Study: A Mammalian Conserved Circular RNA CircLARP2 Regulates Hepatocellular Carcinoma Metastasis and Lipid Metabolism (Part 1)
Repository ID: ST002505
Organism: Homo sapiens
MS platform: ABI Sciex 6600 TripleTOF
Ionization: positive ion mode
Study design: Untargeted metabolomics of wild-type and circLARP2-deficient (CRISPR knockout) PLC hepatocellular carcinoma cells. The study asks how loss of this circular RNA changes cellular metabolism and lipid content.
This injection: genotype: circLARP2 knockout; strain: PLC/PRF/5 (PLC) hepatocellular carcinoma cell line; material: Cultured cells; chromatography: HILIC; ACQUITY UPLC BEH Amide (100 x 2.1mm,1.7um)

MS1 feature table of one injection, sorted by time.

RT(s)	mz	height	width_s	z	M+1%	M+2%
161	727.563	3.8e3	13	1	45	-
161	272.125	3.7e3	12	1	18	-
161	257.112	2.7e3	9	-	-	-
161	267.056	2.3e3	9	-	-	-
162	170.090	1.7e4	7	1	10	-
162	110.071	6.9e3	9	-	-	-
162	258.093	5.9e3	5	-	-	-
162	290.268	5.1e3	4	-	-	-
162	252.091	5.1e3	5	1	13	-
162	344.140	4.0e3	5	1	24	-
162	622.403	3.4e3	5	1	36	-
162	205.085	2.9e3	14	-	-	-
162	596.330	8.6e3	4	1	35	-
162	598.344	3.1e3	4	1	38	-
163	371.322	3.3e3	5	-	-	-
163	574.346	2.4e3	6	-	-	-
163	467.298	2.4e3	6	2	38	-
164	572.332	1.0e4	4	1	37	-
164	588.301	2.8e3	3	-	-	-
164	570.311	2.3e3	5	-	-	-
164	454.385	2.6e3	3	-	-	-
165	102.127	7.0e3	3	-	-	-
165	249.105	2.4e3	9	-	-	-
166	548.332	3.9e3	3	-	-	-
166	429.377	3.0e3	5	-	-	-
166	546.311	2.8e3	3	-	-	-
167	524.328	1.4e4	5	-	-	-
167	428.368	1.3e4	4	1	25	-
167	726.555	1.1e4	11	-	-	-
167	741.525	9.9e3	12	1	57	-
167	124.089	5.9e3	5	-	-	-
167	204.085	5.5e3	11	-	-	-
167	145.078	3.1e3	5	-	-	-
167	113.718	2.8e3	10	-	-	-
167	523.321	4.6e3	3	-	-	-
167	413.264	2.5e3	4	-	-	-
168	86.071	9.9e3	9	-	-	-
168	424.338	4.5e3	3	-	-	-
168	723.536	3.5e3	14	1	70	-
168	85.909	2.7e3	149	-	-	-
168	381.160	2.6e3	7	-	-	-
168	343.294	1.2e4	4	1	19	-
168	414.355	8.3e3	4	1	23	-
168	262.233	5.0e3	3	-	-	-
168	203.137	4.5e3	7	-	-	-
169	267.276	1.6e4	11	-	-	-
169	496.299	7.7e3	2	-	-	-
169	312.111	7.2e3	4	-	-	-
169	530.285	4.0e3	5	1	47	-
169	833.645	3.3e3	3	-	-	-
169	544.189	3.0e3	5	-	-	-
169	272.119	2.6e3	8	-	-	-
169	552.268	2.3e3	5	-	-	-
170	508.297	6.9e3	4	1	23	-
170	339.343	2.9e3	24	-	-	-
170	135.645	2.9e3	8	-	-	-
170	371.166	7.1e3	5	-	-	-
170	815.685	6.4e3	8	-	-	-
170	228.126	5.8e3	8	-	-	-
170	809.652	3.7e3	6	-	-	-
170	744.579	3.1e3	6	-	-	-
170	390.085	2.9e3	12	-	-	-
171	386.323	1.5e4	3	-	-	-
171	119.034	1.3e4	8	-	-	-
171	258.105	6.7e3	8	-	-	-
172	811.664	2.0e4	6	1	75	-
172	262.102	2.0e4	6	-	-	-
172	543.179	7.4e3	8	-	-	-
172	809.641	5.3e3	4	1	36	-
172	397.149	4.2e3	9	-	-	-
172	371.075	3.0e3	10	-	-	-
172	137.063	1.6e4	11	-	-	-
172	372.077	1.2e4	14	-	-	-
172	111.055	1.0e4	23	-	-	-
172	799.659	7.3e3	8	1	54	23
172	399.149	5.5e3	7	-	-	-
172	454.133	3.7e3	11	1	41	-
172	797.653	2.3e3	3	-	-	-
173	785.647	1.4e4	5	1	73	23
173	307.106	5.0e3	6	1	23	-
173	295.103	4.4e3	10	-	-	-
173	757.624	3.8e3	6	-	-	-
173	358.293	3.6e3	6	-	-	-
173	261.127	3.2e3	3	-	-	-
173	356.276	2.6e3	5	-	-	-
174	253.106	3.7e3	3	-	-	-
174	464.281	3.4e3	3	-	-	-
174	746.598	3.2e3	8	-	-	-
174	284.094	3.1e3	5	-	-	-
174	733.561	3.0e3	6	-	-	-
174	206.084	2.9e3	4	-	-	-
174	731.601	2.2e4	5	1	54	-
174	508.370	2.0e4	7	1	43	-
174	434.335	1.2e4	4	1	41	-
174	112.050	7.8e3	12	-	-	-
174	715.564	5.9e3	5	1	62	-
174	371.293	5.2e3	4	-	-	-
174	507.361	4.2e3	3	-	-	-
174	536.408	4.1e3	6	-	-	-
174	502.116	3.4e3	6	-	-	-
174	266.087	2.6e3	20	-	-	-
174	733.548	2.6e3	13	-	-	-
174	275.139	2.4e3	8	-	-	-
175	707.588	6.7e3	8	-	-	-
175	734.560	2.4e3	5	1	76	-
175	685.562	1.4e4	5	1	52	-
175	717.578	1.3e4	5	1	55	-
175	339.286	4.7e3	6	-	-	-
175	150.112	3.4e3	9	-	-	-
175	124.998	3.2e3	5	-	-	-
175	683.544	2.7e3	5	-	-	-
176	257.113	5.8e3	6	-	-	-
176	687.541	4.8e3	5	1	45	-
176	101.107	3.0e3	3	-	-	-
176	749.540	2.7e3	4	-	-	-
176	782.561	2.5e3	5	-	-	-
176	598.382	2.3e3	6	1	27	-
177	294.098	1.2e4	12	-	-	-
177	347.163	5.6e3	3	-	-	-
177	408.319	4.8e3	4	-	-	-
177	761.513	4.4e3	7	1	56	51
177	137.043	3.9e3	6	-	-	-
177	291.125	3.8e3	3	-	-	-
177	628.529	3.1e3	7	-	-	-
177	781.547	3.1e3	5	-	-	-
177	314.108	2.3e3	5	-	-	-
177	673.522	9.2e3	4	1	39	-
177	329.150	5.5e3	11	1	28	11
177	301.147	5.0e3	17	-	-	-
177	127.074	2.5e3	5	-	-	-
178	661.520	5.4e3	4	1	42	-
178	236.078	4.6e3	6	-	-	-
178	634.473	4.0e3	7	-	-	-
178	608.456	4.0e3	5	1	46	-
178	192.050	3.6e3	8	-	-	-
178	127.070	2.6e3	6	-	-	-
178	156.077	2.4e3	8	-	-	-
179	338.340	1.2e4	23	-	-	-
179	467.328	7.8e3	6	-	-	-
179	257.111	7.3e3	5	-	-	-
179	226.081	5.4e3	8	-	-	-
179	224.074	5.2e3	8	-	-	-
179	351.096	4.6e3	6	-	-	-
179	647.504	4.4e3	4	-	-	-
179	137.046	3.3e3	7	-	-	-
179	220.104	3.2e3	9	-	-	-
179	495.359	3.0e3	5	-	-	-
179	121.038	2.6e3	7	-	-	-
179	342.262	1.1e4	4	-	-	-
179	606.446	7.6e3	4	1	53	-
179	658.057	2.4e3	3	-	-	-
179	609.049	2.3e3	7	-	-	-
180	170.092	8.8e3	15	-	-	-
180	260.121	5.2e3	11	-	-	-
180	158.116	4.2e3	12	-	-	-
181	116.045	1.3e4	6	1	6	-
181	159.049	1.0e4	5	-	-	-
181	318.296	5.6e3	6	-	-	-
181	247.108	4.8e3	13	1	19	-
181	578.411	3.7e3	4	1	54	-
181	218.091	3.1e3	15	-	-	-
181	403.173	2.9e3	3	-	-	-
181	555.387	2.7e3	3	-	-	-
181	580.427	2.7e3	5	-	-	-
181	289.136	2.6e3	16	-	-	-
181	166.072	2.0e4	7	1	8	-
181	452.309	9.3e3	3	1	24	-
181	102.127	8.6e3	3	-	-	-
181	206.080	8.1e3	6	1	12	-
181	316.283	6.8e3	3	1	24	-
181	598.378	3.2e3	5	-	-	-
181	204.121	3.0e3	11	-	-	-
181	596.362	2.3e3	5	-	-	-
182	281.094	3.3e3	11	-	-	-
182	786.591	2.6e3	4	-	-	-
183	719.564	1.6e4	7	1	39	16
183	717.550	1.4e4	4	1	45	-
183	552.397	7.5e3	4	1	29	-
183	261.124	4.4e3	11	1	16	-
184	520.505	1.1e4	4	1	51	-
184	196.083	1.0e4	7	1	11	-
184	844.609	5.4e3	4	1	53	16
184	261.127	4.7e3	7	-	-	-
184	518.487	3.5e3	4	1	43	-
184	502.494	2.3e3	5	-	-	-
184	167.117	1.4e4	3	-	-	-
184	130.064	9.1e3	6	-	-	-
184	238.091	6.8e3	6	1	14	-
184	538.381	5.1e3	3	1	38	-
184	566.450	3.5e3	5	1	37	-
185	331.203	1.5e4	5	1	20	-
185	536.367	9.1e3	4	1	40	-
185	385.270	7.8e3	4	1	24	-
185	316.247	7.3e3	4	1	24	-
185	238.095	7.1e3	3	1	13	-
185	492.472	3.0e3	3	1	32	-
185	146.091	2.4e3	3	-	-	-
185	239.137	2.4e3	5	-	-	-
186	464.311	1.0e4	4	1	37	-
186	534.352	2.3e3	5	-	-	-
